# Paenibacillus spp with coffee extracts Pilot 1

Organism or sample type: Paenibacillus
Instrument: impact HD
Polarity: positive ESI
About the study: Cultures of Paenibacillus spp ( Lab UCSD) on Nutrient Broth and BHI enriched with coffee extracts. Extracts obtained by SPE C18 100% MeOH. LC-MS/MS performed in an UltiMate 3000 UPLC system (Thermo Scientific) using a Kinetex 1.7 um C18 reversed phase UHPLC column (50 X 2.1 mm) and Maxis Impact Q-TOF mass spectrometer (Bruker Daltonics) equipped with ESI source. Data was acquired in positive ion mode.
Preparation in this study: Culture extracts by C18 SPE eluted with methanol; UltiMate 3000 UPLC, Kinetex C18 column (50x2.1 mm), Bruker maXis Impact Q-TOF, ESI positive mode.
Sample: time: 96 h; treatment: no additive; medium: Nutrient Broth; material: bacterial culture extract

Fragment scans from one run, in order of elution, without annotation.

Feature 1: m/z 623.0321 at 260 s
major, above 30% of base peak: m/z 477.984 540.004 558.016 623.032
moderate, 10-30%: m/z 331.941 393.963 413.969 415.964 455.981 475.987 541.006 621.415
minor, below 10%: m/z 125.959 269.921 287.933 289.928 290.912 291.924 311.934 329.947 333.939 349.954 351.950 353.944 373.955 395.957 457.978 619.365 620.369

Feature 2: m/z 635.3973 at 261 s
major, above 30% of base peak: m/z 563.375 635.398
minor, below 10%: m/z 564.377 565.384

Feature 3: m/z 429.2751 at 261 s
major, above 30% of base peak: m/z 429.275
moderate, 10-30%: m/z 387.226
minor, below 10%: m/z 373.246 388.231

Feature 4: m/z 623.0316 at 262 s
major, above 30% of base peak: m/z 621.418
moderate, 10-30%: m/z 540.003 623.032
minor, below 10%: m/z 393.962 475.989 477.984 558.014

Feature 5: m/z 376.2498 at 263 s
major, above 30% of base peak: m/z 292.187 302.172 376.250
moderate, 10-30%: m/z 209.106 218.108 275.159 293.173
minor, below 10%: m/z 125.038 126.022 191.093 208.122 210.108 219.093 274.175 276.162 294.175 303.174 358.239

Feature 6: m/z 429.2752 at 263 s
major, above 30% of base peak: m/z 429.275
moderate, 10-30%: m/z 387.226
minor, below 10%: m/z 388.229

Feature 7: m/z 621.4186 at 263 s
major, above 30% of base peak: m/z 621.418
minor, below 10%: m/z 393.962 413.968 455.981 475.988 477.984 540.003 558.014

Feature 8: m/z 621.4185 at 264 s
major, above 30% of base peak: m/z 621.419
minor, below 10%: m/z 331.941 393.962 413.970 415.966 455.981 475.989 477.985 540.003 558.015

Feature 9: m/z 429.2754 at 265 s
major, above 30% of base peak: m/z 429.275
moderate, 10-30%: m/z 387.226
minor, below 10%: m/z 388.230

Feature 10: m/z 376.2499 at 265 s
major, above 30% of base peak: m/z 292.187 302.172 376.250
moderate, 10-30%: m/z 209.106 218.107 275.159 293.173
minor, below 10%: m/z 125.038 126.022 191.093 208.122 210.109 219.091 274.175 276.163 294.174 303.175 358.236

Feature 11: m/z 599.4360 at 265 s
major, above 30% of base peak: m/z 117.057 175.106 597.323
moderate, 10-30%: m/z 59.005 99.043 115.040 118.061 157.093 233.152 353.186 371.199 376.252 596.303 596.803
minor, below 10%: m/z 97.027 129.069 133.055 176.112 234.159 371.115 398.230

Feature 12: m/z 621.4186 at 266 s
major, above 30% of base peak: m/z 621.418
minor, below 10%: m/z 331.942 351.948 393.962 413.970 415.964 455.981 475.988 477.984 540.003 541.007 558.015 619.367

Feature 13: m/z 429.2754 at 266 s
major, above 30% of base peak: m/z 429.275
moderate, 10-30%: m/z 387.226
minor, below 10%: m/z 388.230

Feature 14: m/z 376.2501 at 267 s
major, above 30% of base peak: m/z 209.105 292.187 302.172 376.250
moderate, 10-30%: m/z 218.107 275.159 293.175
minor, below 10%: m/z 110.037 125.039 126.022 208.123 210.092 210.108 219.094 274.177 276.163 294.175 303.174 358.235

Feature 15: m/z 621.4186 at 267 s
major, above 30% of base peak: m/z 621.418
moderate, 10-30%: m/z 540.003
minor, below 10%: m/z 125.959 267.924 269.919 287.933 289.929 290.912 291.924 329.946 331.942 351.950 353.945 373.953 393.962 411.975 413.969 415.964 455.982 457.976 475.987 477.985 478.986 541.005 558.014 559.015 619.367

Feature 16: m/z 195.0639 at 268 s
major, above 30% of base peak: m/z 138.035
moderate, 10-30%: m/z 110.036 123.009 195.063
minor, below 10%: m/z 83.020

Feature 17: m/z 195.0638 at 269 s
major, above 30% of base peak: m/z 138.035
moderate, 10-30%: m/z 110.036 123.010 195.063
minor, below 10%: m/z 83.020 139.038

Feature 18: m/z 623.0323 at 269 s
major, above 30% of base peak: m/z 477.984 540.003 621.417 623.031
moderate, 10-30%: m/z 393.962 413.968 415.965 455.982 475.988 558.015 619.401 620.405
minor, below 10%: m/z 287.932 289.928 331.941 333.938 351.951 457.977 541.006

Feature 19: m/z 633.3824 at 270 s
major, above 30% of base peak: m/z 561.358 633.382
moderate, 10-30%: m/z 437.186 562.362
minor, below 10%: m/z 438.191 563.372 564.372 630.385 630.888

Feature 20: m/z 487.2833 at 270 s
major, above 30% of base peak: m/z 429.275 487.282
moderate, 10-30%: m/z 430.281
minor, below 10%: m/z 70.022 86.023 89.020 112.053 119.050 120.047 129.070 171.050 195.063 197.107 227.133 232.152 331.160 371.226 385.239 387.221 389.203 411.257 431.275 445.232 446.260

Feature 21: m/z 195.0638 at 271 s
major, above 30% of base peak: m/z 138.035
moderate, 10-30%: m/z 110.036 123.010 195.064
minor, below 10%: m/z 83.021 109.004 139.039 154.045

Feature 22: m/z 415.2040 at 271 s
major, above 30% of base peak: m/z 119.052
moderate, 10-30%: m/z 120.055 135.049
minor, below 10%: m/z 91.016 107.050 117.037

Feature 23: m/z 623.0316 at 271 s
major, above 30% of base peak: m/z 477.985 540.003 558.015 621.415 623.031
moderate, 10-30%: m/z 331.941 393.961 413.970 415.965 455.982 475.989 619.402 620.406
minor, below 10%: m/z 254.193 269.920 289.929 290.912 311.936 329.945 351.949 353.944 373.954 395.959 457.978 541.006

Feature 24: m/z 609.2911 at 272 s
major, above 30% of base peak: m/z 119.052 195.064 607.402
moderate, 10-30%: m/z 135.049 607.349
minor, below 10%: m/z 107.049 120.055 136.052 196.065 351.173 369.185 437.184

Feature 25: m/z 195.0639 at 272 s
major, above 30% of base peak: m/z 138.035
moderate, 10-30%: m/z 110.036 123.009 195.064
minor, below 10%: m/z 83.020 109.004

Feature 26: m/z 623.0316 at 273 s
major, above 30% of base peak: m/z 477.985 540.003 558.014 623.031
moderate, 10-30%: m/z 331.941 393.962 413.969 415.965 455.980 475.988 619.402 620.407 621.399
minor, below 10%: m/z 269.919 289.929 290.913 329.947 333.936 351.951 353.946 373.952 395.957 457.978 541.006

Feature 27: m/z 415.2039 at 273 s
major, above 30% of base peak: m/z 119.052
moderate, 10-30%: m/z 120.055 135.050 315.172
minor, below 10%: m/z 107.049 155.053

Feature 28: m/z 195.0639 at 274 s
major, above 30% of base peak: m/z 138.035
moderate, 10-30%: m/z 110.036 123.010 195.064
minor, below 10%: m/z 83.020 109.004 154.044

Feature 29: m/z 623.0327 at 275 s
major, above 30% of base peak: m/z 477.985 540.003 558.014 623.031
moderate, 10-30%: m/z 331.942 393.962 413.969 415.965 455.982 475.988 621.385
minor, below 10%: m/z 269.920 287.934 289.928 290.912 311.934 333.937 351.950 353.943 395.958 457.976 541.005 619.401 620.405

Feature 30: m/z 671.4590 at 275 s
major, above 30% of base peak: m/z 117.057 131.039
moderate, 10-30%: m/z 103.039 175.106
minor, below 10%: m/z 115.041 132.042 189.088 195.063 233.154 669.350 669.852

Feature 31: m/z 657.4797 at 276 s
major, above 30% of base peak: m/z 117.057 175.107
moderate, 10-30%: m/z 99.043 115.041 233.153 655.370
minor, below 10%: m/z 59.005 118.061 157.094 176.110

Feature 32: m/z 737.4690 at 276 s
major, above 30% of base peak: m/z 737.468
minor, below 10%: m/z 665.442 679.461 680.465 735.398

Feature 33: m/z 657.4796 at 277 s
major, above 30% of base peak: m/z 117.057 175.107 655.369
moderate, 10-30%: m/z 99.043 115.042 118.061 233.154 654.340
minor, below 10%: m/z 59.006 89.020 101.058 133.055 157.093 176.109 654.833 655.863

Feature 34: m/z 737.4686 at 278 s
major, above 30% of base peak: m/z 737.469
minor, below 10%: m/z 679.460 680.467 681.470 735.389 735.450 735.900

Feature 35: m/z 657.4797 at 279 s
major, above 30% of base peak: m/z 117.057 175.107 654.344 654.848 655.365
moderate, 10-30%: m/z 99.044 115.040 157.094 233.155
minor, below 10%: m/z 59.006 86.058 89.020 97.028 118.060 133.056 291.204 313.110 333.181 371.117 655.853

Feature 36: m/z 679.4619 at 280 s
major, above 30% of base peak: m/z 679.461
moderate, 10-30%: m/z 677.440
minor, below 10%: m/z 676.360 676.861

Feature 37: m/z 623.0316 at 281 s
major, above 30% of base peak: m/z 477.984 540.003 558.015 623.032
moderate, 10-30%: m/z 331.941 393.961 413.970 415.964 455.981 475.989 621.418
minor, below 10%: m/z 287.933 289.929 290.913 333.935 351.950 353.945 373.956 457.978 478.986 541.005

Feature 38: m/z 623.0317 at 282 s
major, above 30% of base peak: m/z 477.985 540.004 558.015 621.418 623.031
moderate, 10-30%: m/z 331.941 393.962 413.969 415.964 455.982 475.989 541.008
minor, below 10%: m/z 269.921 287.931 289.928 290.911 291.924 329.945 333.937 351.949 353.944 373.957 391.966 395.957 457.977

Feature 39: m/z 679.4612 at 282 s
major, above 30% of base peak: m/z 677.445 679.460
minor, below 10%: m/z 676.360

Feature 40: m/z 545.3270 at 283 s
major, above 30% of base peak: m/z 545.327
moderate, 10-30%: m/z 487.319
minor, below 10%: m/z 110.036 195.067 295.096 301.159 316.951 318.918 331.163 389.205 411.268 447.248 488.323 489.326 503.279 512.298 512.799 519.307 541.827 542.327 542.831
